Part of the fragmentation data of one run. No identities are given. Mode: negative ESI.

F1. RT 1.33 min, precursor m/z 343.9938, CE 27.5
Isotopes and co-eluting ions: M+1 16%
strong (30-100%) | 227.985 256.016 300.005 343.994
medium (10-30%) | 91.977 103.921 104.929 154.052 158.964 232.029 245.995

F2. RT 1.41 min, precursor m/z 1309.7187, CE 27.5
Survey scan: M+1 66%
strong (30-100%) | 91.977
medium (10-30%) | 215.007 225.196 232.971 278.808 335.363 401.857 427.671 444.517 776.166 947.872

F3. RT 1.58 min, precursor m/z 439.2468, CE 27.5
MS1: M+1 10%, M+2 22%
strong (30-100%) | 59.217 91.974 95.360 132.522 147.706 181.379 189.547 220.777

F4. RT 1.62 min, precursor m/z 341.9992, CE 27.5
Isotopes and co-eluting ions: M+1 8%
strong (30-100%) | 91.977 254.020 298.010 342.002
medium (10-30%) | 84.019 225.991

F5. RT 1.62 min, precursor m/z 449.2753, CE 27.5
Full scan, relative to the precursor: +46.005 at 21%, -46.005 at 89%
strong (30-100%) | 91.973 91.978 135.005 192.062 227.897 297.010

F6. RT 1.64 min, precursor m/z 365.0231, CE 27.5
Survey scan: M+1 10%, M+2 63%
strong (30-100%) | 52.957 54.063 55.992 91.974 150.865 185.119 295.242

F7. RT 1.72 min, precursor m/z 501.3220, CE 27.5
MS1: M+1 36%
strong (30-100%) | 501.323
weak (0-10%) | 54.940 91.974 91.979 397.252

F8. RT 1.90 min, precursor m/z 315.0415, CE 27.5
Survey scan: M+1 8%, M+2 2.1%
strong (30-100%) | 315.042
medium (10-30%) | 271.052
weak (0-10%) | 53.053 91.975 199.032 211.031 227.063 289.061

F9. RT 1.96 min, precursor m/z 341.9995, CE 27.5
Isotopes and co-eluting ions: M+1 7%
strong (30-100%) | 243.998 254.019 298.009 342.001
medium (10-30%) | 91.977 189.029 210.033 306.804

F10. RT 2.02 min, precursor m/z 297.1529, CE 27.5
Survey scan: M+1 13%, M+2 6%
strong (30-100%) | 297.153
weak (0-10%) | 82.914 91.978 183.013 185.054 260.103

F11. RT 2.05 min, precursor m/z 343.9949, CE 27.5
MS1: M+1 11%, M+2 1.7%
strong (30-100%) | 256.016 300.005 343.995
medium (10-30%) | 103.921 104.929 158.963 227.985 245.995
weak (0-10%) | 87.926 91.977 99.950 101.010 105.937 111.897 123.947 124.140 127.931 167.964 190.989 193.817 203.960 212.026 221.163 226.977 254.011 271.974 274.025 300.032 300.041

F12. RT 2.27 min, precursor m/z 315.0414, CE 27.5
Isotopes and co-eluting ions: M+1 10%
strong (30-100%) | 315.042
medium (10-30%) | 271.052
weak (0-10%) | 91.978 199.032 241.730 288.828 289.061 297.244

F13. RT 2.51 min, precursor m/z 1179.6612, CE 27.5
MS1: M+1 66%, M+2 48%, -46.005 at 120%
strong (30-100%) | 224.071 283.242 327.234 552.310
medium (10-30%) | 91.974 97.862 185.096 940.196

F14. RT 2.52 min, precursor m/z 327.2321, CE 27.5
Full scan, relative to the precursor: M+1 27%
strong (30-100%) | 327.230
medium (10-30%) | 91.974 135.136 283.242

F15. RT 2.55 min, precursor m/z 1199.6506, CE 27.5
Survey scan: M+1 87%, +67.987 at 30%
strong (30-100%) | 91.975 112.987
medium (10-30%) | 130.853 250.823 303.232 339.087 371.658 487.951 768.890

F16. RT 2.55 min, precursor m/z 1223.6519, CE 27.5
strong (30-100%) | 91.977 112.987
medium (10-30%) | 316.249 375.280

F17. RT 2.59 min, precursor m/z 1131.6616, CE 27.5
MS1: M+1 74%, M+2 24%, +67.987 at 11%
strong (30-100%) | 303.233 528.310
medium (10-30%) | 224.070 279.233
weak (0-10%) | 78.959 89.955 91.977 152.997 242.081 259.243 283.243 327.233 504.309 528.392 552.308 1026.645

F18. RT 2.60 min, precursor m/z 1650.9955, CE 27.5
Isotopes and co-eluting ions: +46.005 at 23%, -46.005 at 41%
strong (30-100%) | 279.233 303.233 504.310 528.309 529.312
medium (10-30%) | 224.070 280.237 304.236 505.313 1129.605
weak (0-10%) | 130.245 239.880 259.242 355.623 358.496 411.976 552.313 1011.371 1074.264

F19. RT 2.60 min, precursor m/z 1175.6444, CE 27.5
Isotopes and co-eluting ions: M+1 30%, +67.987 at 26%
strong (30-100%) | 91.975 112.987
medium (10-30%) | 279.234 303.232 528.306
weak (0-10%) | 89.025 328.374 343.142

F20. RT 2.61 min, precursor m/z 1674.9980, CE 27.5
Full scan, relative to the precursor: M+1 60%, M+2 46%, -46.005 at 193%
strong (30-100%) | 303.233 528.310 644.401 1445.769
medium (10-30%) | 140.795 177.369 183.942 205.295 246.689 252.224 332.305 345.191 378.230 812.350

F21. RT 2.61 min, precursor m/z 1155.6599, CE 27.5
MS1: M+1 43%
strong (30-100%) | 91.977 224.070 303.232 327.233 528.305 552.306
medium (10-30%) | 161.179 169.174 177.915 315.768 437.120 493.478 1117.703

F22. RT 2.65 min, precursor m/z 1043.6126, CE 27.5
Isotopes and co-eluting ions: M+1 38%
strong (30-100%) | 91.974 303.232
medium (10-30%) | 173.969 196.040 283.243 327.233 500.278 524.284 551.019 642.334 784.035

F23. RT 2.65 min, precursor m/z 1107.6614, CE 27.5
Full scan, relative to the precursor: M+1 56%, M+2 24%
strong (30-100%) | 279.233 303.233 504.310 528.310
medium (10-30%) | 224.070
weak (0-10%) | 91.977 152.997 168.044 242.081 257.811 259.243 325.972 406.783 408.389 504.419 528.226 528.393 528.429 579.259 639.841 924.866

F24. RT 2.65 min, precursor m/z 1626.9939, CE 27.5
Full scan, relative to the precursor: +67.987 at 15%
strong (30-100%) | 279.233 303.233 504.310 505.313 528.310
medium (10-30%) | 224.070 280.236 304.236 529.311
weak (0-10%) | 171.344 180.335 199.461 279.262 279.989 342.621 593.246 1044.631 1256.439 1449.407

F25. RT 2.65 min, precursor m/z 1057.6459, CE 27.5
strong (30-100%) | 91.975 253.219 279.235 478.294 504.310 1031.037
medium (10-30%) | 88.046

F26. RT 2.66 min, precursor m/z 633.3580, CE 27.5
strong (30-100%) | 89.025 91.976
medium (10-30%) | 140.822 223.276 304.235
weak (0-10%) | 55.917 67.979

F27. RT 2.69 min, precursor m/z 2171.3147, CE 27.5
strong (30-100%) | 279.233 303.232 431.598 460.191 504.309 504.934 528.308 1007.878
medium (10-30%) | 175.544 193.430 221.455

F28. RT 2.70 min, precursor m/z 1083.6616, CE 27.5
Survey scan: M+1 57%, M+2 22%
strong (30-100%) | 279.233 504.310
weak (0-10%) | 78.959 224.070 242.081

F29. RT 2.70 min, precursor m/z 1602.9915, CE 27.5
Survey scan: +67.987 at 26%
strong (30-100%) | 279.233 504.310 505.314
medium (10-30%) | 280.236
weak (0-10%) | 131.687 135.276 224.070 279.202 332.684 450.535 512.364 1015.597 1152.451 1230.407 1452.527 1493.169

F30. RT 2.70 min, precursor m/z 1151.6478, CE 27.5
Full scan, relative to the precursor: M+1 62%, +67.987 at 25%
strong (30-100%) | 112.987
medium (10-30%) | 279.233 504.308
weak (0-10%) | 89.025 91.972 91.978 125.988 511.805 554.284 911.343

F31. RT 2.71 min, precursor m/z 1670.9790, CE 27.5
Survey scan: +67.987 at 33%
strong (30-100%) | 279.234 504.311 555.666 852.376
medium (10-30%) | 151.578 152.746 312.552 340.038 439.251

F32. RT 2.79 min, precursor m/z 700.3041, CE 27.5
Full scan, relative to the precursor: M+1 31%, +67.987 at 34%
strong (30-100%) | 91.976 518.041
medium (10-30%) | 50.024 82.089 121.956 174.180

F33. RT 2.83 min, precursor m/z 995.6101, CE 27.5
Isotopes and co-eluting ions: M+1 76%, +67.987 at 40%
strong (30-100%) | 91.972 91.978 279.232 765.248
medium (10-30%) | 476.278

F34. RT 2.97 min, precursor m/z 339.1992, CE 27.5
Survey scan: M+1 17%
strong (30-100%) | 339.200
weak (0-10%) | 91.975 105.047 131.856 183.013 185.034 213.215 241.873 321.244

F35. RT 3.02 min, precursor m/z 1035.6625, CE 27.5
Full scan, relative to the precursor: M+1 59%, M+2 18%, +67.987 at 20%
strong (30-100%) | 255.233 480.310
weak (0-10%) | 91.975 224.070 242.081

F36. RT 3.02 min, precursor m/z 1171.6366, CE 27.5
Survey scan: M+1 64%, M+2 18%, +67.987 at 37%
strong (30-100%) | 112.987
medium (10-30%) | 91.975
weak (0-10%) | 480.312 711.997

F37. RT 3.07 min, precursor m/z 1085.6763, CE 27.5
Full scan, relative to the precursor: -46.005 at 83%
strong (30-100%) | 91.977 255.233 305.249 480.309 530.321
medium (10-30%) | 224.069 270.284 341.149 378.781 503.095

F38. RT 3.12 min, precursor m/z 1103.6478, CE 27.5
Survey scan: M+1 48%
strong (30-100%) | 112.987
medium (10-30%) | 91.973 255.233 480.309
weak (0-10%) | 91.979 444.049

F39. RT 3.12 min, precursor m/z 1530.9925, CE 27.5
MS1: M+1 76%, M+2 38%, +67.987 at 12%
strong (30-100%) | 255.233 480.310
weak (0-10%) | 224.070 242.080 540.333

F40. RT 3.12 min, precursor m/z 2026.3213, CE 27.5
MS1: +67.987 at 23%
strong (30-100%) | 255.233 480.310
medium (10-30%) | 481.313
weak (0-10%) | 224.070 242.081 256.237 540.332

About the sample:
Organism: Mus musculus
Instrument: Thermo Q Exactive Orbitrap
This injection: medium: control diet; treatment: dimethyl fumarate; material: blood plasma; sample source: Plasma; chromatography: Reversed phase; Thermo Acclaim C30 (150 x 2.1mm,3um)
Project: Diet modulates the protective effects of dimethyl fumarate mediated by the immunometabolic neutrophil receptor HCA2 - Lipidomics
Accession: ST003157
